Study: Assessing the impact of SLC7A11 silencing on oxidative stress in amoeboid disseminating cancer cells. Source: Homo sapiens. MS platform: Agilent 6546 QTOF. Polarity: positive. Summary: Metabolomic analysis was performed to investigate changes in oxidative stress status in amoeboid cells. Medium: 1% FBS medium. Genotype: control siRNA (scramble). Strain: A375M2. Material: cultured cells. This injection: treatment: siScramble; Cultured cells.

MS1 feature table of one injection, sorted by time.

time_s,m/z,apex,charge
609,1224.951,5.4e3,-
609,954.735,5.4e3,3
609,1093.578,5.0e3,-
609,879.159,4.6e3,-
609,957.847,4.5e3,-
609,1093.328,4.4e3,2
610,779.700,2.1e4,-
610,857.268,1.9e4,2
610,952.516,1.9e4,3
610,952.404,1.6e4,3
610,857.165,1.3e4,2
610,779.881,1.3e4,-
610,1071.581,1.2e4,-
610,857.868,1.2e4,-
610,1071.452,1.1e4,2
610,406.278,1.1e4,-
610,779.893,9.5e3,-
610,859.666,9.3e3,-
610,857.775,8.7e3,-
610,781.518,7.5e3,-
610,1071.204,6.8e3,2
610,1224.518,6.7e3,-
610,781.333,6.6e3,-
610,861.963,6.4e3,-
610,972.184,6.2e3,-
610,716.727,5.4e3,-
610,858.063,5.1e3,-
610,1224.803,5.1e3,-
610,716.554,4.8e3,-
610,716.472,4.8e3,-
610,874.961,4.5e3,-
611,779.790,1.7e4,-
611,857.171,1.4e4,2
611,714.725,1.1e4,-
611,952.300,9.5e3,3
611,905.913,9.2e3,-
611,954.960,8.6e3,3
611,714.974,7.9e3,-
611,781.608,7.6e3,-
611,712.153,7.0e3,-
611,766.697,7.0e3,-
611,396.885,6.8e3,-
611,766.775,6.3e3,-
611,1224.656,5.9e3,-
611,1224.379,5.8e3,-
611,957.626,5.6e3,-
611,818.949,5.5e3,-
611,1224.671,5.2e3,-
611,972.176,4.9e3,-
611,1072.078,4.6e3,-
611,659.822,4.5e3,-
611,996.702,4.5e3,-
611,974.735,4.4e3,-
612,608.381,1.1e4,-
612,714.559,8.7e3,3
612,830.506,8.6e3,-
612,830.737,6.9e3,-
612,996.399,6.2e3,-
612,1245.370,5.9e3,-
612,1107.123,5.6e3,-
612,766.622,5.0e3,-
612,236.909,4.9e3,-
612,906.087,4.8e3,-
612,905.924,4.6e3,-
613,318.163,1.4e4,-
613,583.290,1.2e4,-
613,830.589,9.0e3,-
613,780.154,6.0e3,-
613,1106.889,5.8e3,-
613,996.506,5.8e3,-
613,766.546,5.8e3,-
613,1107.111,5.6e3,-
613,1107.225,5.3e3,-
613,1107.333,5.3e3,-
613,767.085,5.2e3,-
613,996.607,5.2e3,-
613,861.759,5.1e3,-
613,766.926,4.6e3,-
613,1071.840,4.4e3,-
614,857.671,1.0e4,-
614,264.046,8.1e3,-
614,952.293,8.0e3,-
614,906.183,7.4e3,-
614,830.419,6.6e3,3
614,906.011,5.9e3,-
614,830.339,5.3e3,3
614,766.616,4.9e3,-
614,195.112,4.8e3,-
614,957.180,4.6e3,-
615,372.151,1.0e4,-
615,830.684,5.6e3,-
615,697.357,5.4e3,-
615,712.077,4.7e3,-
616,279.130,8.4e3,-
616,127.086,7.3e3,-
616,471.058,5.9e3,-
616,1107.449,4.4e3,-
617,905.730,5.8e3,-
617,229.153,5.6e3,-
617,654.766,4.8e3,-
618,905.825,6.0e3,-
619,214.927,1.7e4,-
619,282.892,8.8e3,-
619,626.769,7.4e3,-
619,218.910,6.2e3,-
619,282.904,4.8e3,-
619,200.899,4.7e3,-
620,340.176,2.2e4,2
620,713.418,1.6e4,1
620,269.112,1.4e4,-
620,652.409,9.7e3,-
620,627.316,8.7e3,-
620,223.092,7.0e3,-
620,226.055,5.9e3,-
620,242.032,5.7e3,-
620,830.511,5.5e3,-
620,267.120,5.4e3,-
621,158.080,9.5e3,-
621,130.085,9.1e3,-
621,396.891,6.8e3,-
621,327.204,6.3e3,-
621,943.223,6.1e3,-
621,648.752,5.8e3,-
621,1028.880,5.7e3,-
621,326.868,5.6e3,-
621,371.990,4.5e3,-
622,453.341,1.1e4,-
622,491.296,7.4e3,-
622,264.897,6.7e3,-
622,1131.569,6.6e3,-
622,910.089,6.1e3,-
622,1131.669,5.6e3,-
622,943.389,5.0e3,-
623,258.881,9.2e3,-
623,854.155,6.4e3,-
623,919.626,6.4e3,-
623,1131.774,6.1e3,-
623,797.346,5.6e3,-
623,920.009,5.5e3,-
623,854.019,5.1e3,-
623,845.085,5.0e3,-
623,1131.960,4.7e3,-
623,910.160,4.7e3,-
623,797.079,4.4e3,-
624,1141.565,6.8e3,-
624,318.226,6.8e3,-
624,1028.976,6.6e3,-
624,1065.457,6.2e3,-
624,919.778,6.2e3,-
624,388.221,5.9e3,-
624,1065.661,5.8e3,-
624,853.940,5.0e3,-
625,919.935,7.5e3,-
625,1065.601,7.1e3,-
625,1065.738,6.6e3,-
625,176.979,6.0e3,-
625,854.149,5.9e3,-
625,854.301,5.9e3,-
625,999.123,5.8e3,-
625,999.001,5.6e3,-
625,764.784,4.8e3,-
625,352.337,4.7e3,-
625,1150.433,4.4e3,-
626,854.230,6.5e3,-
626,1067.529,5.0e3,-
626,1154.352,4.4e3,-
626,998.935,4.4e3,-
626,870.589,4.4e3,-
627,196.916,1.3e4,-
627,854.086,8.1e3,-
627,1141.643,7.6e3,-
627,999.059,6.5e3,-
627,1150.717,6.2e3,-
627,1065.794,5.8e3,-
627,919.787,5.7e3,-
627,396.884,5.6e3,-
627,919.702,5.3e3,-
627,1067.063,5.3e3,-
627,1141.497,5.2e3,2
627,1141.707,4.7e3,-
627,1028.789,4.4e3,-
628,1073.800,8.1e3,-
628,1007.000,8.0e3,-
628,1006.939,7.4e3,-
628,919.857,7.1e3,-
628,1074.003,7.0e3,-
628,1006.874,6.7e3,-
628,1065.865,6.6e3,-
628,671.344,6.1e3,-
628,1150.497,5.9e3,-
628,696.433,5.5e3,-
628,1141.723,5.5e3,-
629,166.046,9.3e3,-
629,1150.571,9.2e3,-
629,1074.068,9.0e3,-
629,1150.645,8.4e3,-
629,1073.873,7.5e3,-
629,396.896,7.1e3,-
629,1074.204,6.7e3,-
629,1006.809,6.4e3,-
